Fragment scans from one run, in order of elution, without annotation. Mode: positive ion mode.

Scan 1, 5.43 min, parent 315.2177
m/z (Th) & rel_int \\
268.2629 & 999 \\
313.3196 & 739 \\
246.8120 & 697 \\
304.9820 & 666 \\
106.0882 & 582 \\
177.0210 & 510 \\
271.9160 & 426 \\
284.2305 & 426 \\
259.1816 & 385 \\
201.0094 & 364 \\
221.0320 & 354 \\
279.1769 & 354 \\
296.3038 & 354 \\
212.1030 & 343 \\
313.0279 & 333 \\
313.2005 & 323 \\
150.9703 & 229 \\
144.9383 & 167 \\

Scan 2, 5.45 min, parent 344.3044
m/z (Th) & rel_int \\
308.2943 & 999 \\
326.2972 & 270 \\
270.9489 & 194 \\
322.9253 & 194 \\
325.2540 & 177 \\
293.1028 & 174 \\
247.1249 & 164 \\
325.1930 & 158 \\
142.1251 & 155 \\
310.3018 & 155 \\
246.1498 & 148 \\
309.2910 & 141 \\
169.0297 & 131 \\
283.1949 & 131 \\
290.2784 & 131 \\
137.1399 & 122 \\
271.9621 & 122 \\
325.3186 & 122 \\
284.1335 & 118 \\
306.2761 & 118 \\
135.1592 & 115 \\
188.8221 & 115 \\
308.8116 & 112 \\
323.1220 & 112 \\
279.9457 & 108 \\
303.1429 & 105 \\
246.9935 & 102 \\
267.1330 & 99 \\
146.0089 & 92 \\
227.2351 & 89 \\
309.0970 & 89 \\
107.9700 & 79 \\
342.2201 & 76 \\
225.2266 & 59 \\
307.3256 & 56 \\
307.9784 & 53 \\

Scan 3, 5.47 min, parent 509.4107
m/z (Th) & rel_int \\
266.2088 & 999 \\
145.8936 & 421 \\
272.7932 & 360 \\
204.0002 & 326 \\
232.7796 & 306 \\
291.2049 & 306 \\
391.2576 & 272 \\
368.1746 & 265 \\
423.8092 & 258 \\
215.1457 & 245 \\
267.2144 & 245 \\
319.9426 & 245 \\
330.2079 & 245 \\
332.9548 & 238 \\
350.1628 & 224 \\
420.7339 & 224 \\
148.0335 & 217 \\
267.1071 & 211 \\
449.8021 & 211 \\
213.1014 & 190 \\
268.2206 & 184 \\
421.9676 & 163 \\
470.2466 & 143 \\
507.3039 & 136 \\
283.1783 & 95 \\
264.3205 & 88 \\
257.0940 & 75 \\

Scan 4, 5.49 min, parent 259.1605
m/z (Th) & rel_int \\
131.0177 & 999 \\
156.0620 & 786 \\
257.1322 & 754 \\
130.0899 & 720 \\
191.1565 & 688 \\
257.2402 & 688 \\
218.9689 & 589 \\
257.2521 & 589 \\
257.1003 & 573 \\
257.1673 & 557 \\
216.2007 & 508 \\
257.2917 & 246 \\
137.0956 & 180 \\

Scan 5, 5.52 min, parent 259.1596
m/z (Th) & rel_int \\
223.0501 & 999 \\
224.0425 & 790 \\
175.0014 & 757 \\
208.1625 & 725 \\
239.2332 & 677 \\
144.0390 & 628 \\
199.0590 & 596 \\
257.2502 & 483 \\
257.1130 & 306 \\
182.0474 & 274 \\
181.1463 & 193 \\
213.1275 & 97 \\

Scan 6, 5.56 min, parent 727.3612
m/z (Th) & rel_int \\
337.1066 & 999 \\
364.2213 & 384 \\
366.1990 & 340 \\
485.1566 & 295 \\
527.3002 & 288 \\
180.0872 & 275 \\
421.1583 & 269 \\
637.5556 & 263 \\
513.0078 & 256 \\
411.2358 & 250 \\
243.8976 & 243 \\
518.0822 & 243 \\
383.1902 & 237 \\
578.3221 & 237 \\
594.3738 & 237 \\
152.9723 & 230 \\
507.9673 & 230 \\
536.1386 & 224 \\
636.1945 & 224 \\
537.3143 & 218 \\
202.9781 & 205 \\
592.0230 & 205 \\
339.1236 & 199 \\
250.8650 & 192 \\
416.0686 & 192 \\
552.1028 & 192 \\
417.2182 & 179 \\
531.2652 & 179 \\
325.1033 & 173 \\
689.2504 & 166 \\
415.1638 & 160 \\
683.3903 & 160 \\
725.4511 & 147 \\
442.9274 & 141 \\
546.7942 & 135 \\
711.1038 & 135 \\

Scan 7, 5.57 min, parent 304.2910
m/z (Th) & rel_int \\
136.1119 & 999 \\
109.0064 & 843 \\
169.1927 & 765 \\
256.0419 & 713 \\
200.1639 & 584 \\
265.0294 & 584 \\
284.0730 & 571 \\
286.1968 & 558 \\
212.2363 & 545 \\
77.0784 & 519 \\
227.1391 & 519 \\
137.1142 & 506 \\
180.8705 & 493 \\
133.9887 & 454 \\
284.2978 & 454 \\
285.2852 & 376 \\
215.7853 & 260 \\
204.9648 & 220 \\

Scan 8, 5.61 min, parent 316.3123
m/z (Th) & rel_int \\
149.0593 & 999 \\
177.1693 & 838 \\
219.0542 & 838 \\
255.9844 & 838 \\
260.0666 & 790 \\
221.0764 & 774 \\
224.0275 & 774 \\
263.2342 & 774 \\
314.3073 & 709 \\
183.1418 & 661 \\
253.2503 & 548 \\
256.0099 & 532 \\
214.9529 & 435 \\
279.7424 & 435 \\
264.2135 & 371 \\
298.9233 & 258 \\
143.0589 & 97 \\

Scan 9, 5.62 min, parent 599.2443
m/z (Th) & rel_int \\
311.1264 & 999 \\
431.1038 & 607 \\
514.2387 & 519 \\
333.8629 & 500 \\
241.0712 & 480 \\
191.0023 & 460 \\
488.7354 & 460 \\
142.9437 & 450 \\
261.9217 & 450 \\
513.1607 & 431 \\
597.3513 & 431 \\
585.3688 & 421 \\
312.1352 & 392 \\
215.8612 & 382 \\
395.7813 & 382 \\
431.0748 & 382 \\
199.1824 & 372 \\
273.2269 & 362 \\
441.2491 & 353 \\
288.8964 & 343 \\
408.8378 & 343 \\
495.0471 & 343 \\
597.3161 & 323 \\
318.8930 & 304 \\
576.3038 & 304 \\
597.4097 & 304 \\
504.1124 & 284 \\
541.1450 & 284 \\
470.0691 & 274 \\
537.1387 & 274 \\
585.4218 & 274 \\
360.7769 & 225 \\
513.1923 & 206 \\
579.2793 & 196 \\
239.1007 & 137 \\
591.4756 & 137 \\

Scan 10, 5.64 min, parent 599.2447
m/z (Th) & rel_int \\
311.1272 & 999 \\
541.5851 & 429 \\
147.0809 & 375 \\
280.1488 & 375 \\
116.9393 & 355 \\
261.9250 & 308 \\
305.9038 & 308 \\
424.1572 & 308 \\
133.1056 & 302 \\
458.9349 & 282 \\
597.2884 & 275 \\
491.2775 & 268 \\
553.3566 & 268 \\
555.3105 & 268 \\
515.0019 & 261 \\
312.1270 & 248 \\
491.1407 & 248 \\
318.1189 & 241 \\
355.1592 & 235 \\
198.0018 & 228 \\
359.0214 & 228 \\
589.6622 & 228 \\
431.0750 & 221 \\
597.3322 & 201 \\
597.2300 & 188 \\
255.8222 & 181 \\
545.3756 & 181 \\
597.3905 & 174 \\
311.8637 & 168 \\
335.0677 & 147 \\
584.3487 & 127 \\
312.9471 & 114 \\
590.4695 & 101 \\
393.1570 & 94 \\

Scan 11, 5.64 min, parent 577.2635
m/z (Th) & rel_int \\
311.1253 & 999 \\
312.1289 & 422 \\
321.7176 & 264 \\
327.8613 & 216 \\
134.1039 & 211 \\
381.0777 & 202 \\
352.9461 & 194 \\
194.0786 & 185 \\
475.2223 & 185 \\
523.3135 & 180 \\
489.1889 & 176 \\
575.3167 & 172 \\
88.9731 & 167 \\
543.4949 & 167 \\
179.1723 & 158 \\
334.1358 & 158 \\
572.5694 & 154 \\
437.1163 & 145 \\
175.0619 & 136 \\
271.1225 & 136 \\
313.1654 & 136 \\
313.1126 & 132 \\
485.2047 & 132 \\
308.8695 & 123 \\
435.2376 & 119 \\
315.9361 & 106 \\
423.2232 & 101 \\
167.1282 & 97 \\
311.9727 & 84 \\

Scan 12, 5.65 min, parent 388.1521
m/z (Th) & rel_int \\
323.1179 & 999 \\
305.1067 & 888 \\
341.1208 & 538 \\
125.0975 & 495 \\
191.0574 & 410 \\
330.1462 & 410 \\
227.1301 & 393 \\
306.1127 & 393 \\
327.1230 & 359 \\
307.1058 & 350 \\
231.1306 & 333 \\
321.1574 & 333 \\
161.9666 & 324 \\
136.9230 & 316 \\
289.1232 & 307 \\
290.1325 & 282 \\
371.2470 & 239 \\
364.1415 & 213 \\
154.9427 & 205 \\
325.1104 & 205 \\
261.0594 & 162 \\
248.9773 & 145 \\
149.0254 & 77 \\
228.7827 & 51 \\

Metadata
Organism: Homo sapiens
Acquired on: maXis
Material: skin swab
Extract: ethanol-water (1:1)
Method: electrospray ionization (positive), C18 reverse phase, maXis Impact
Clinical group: healthy
Study: 3D molecular analysis of skin surface -man -Woman. MS/MS Data
MassIVE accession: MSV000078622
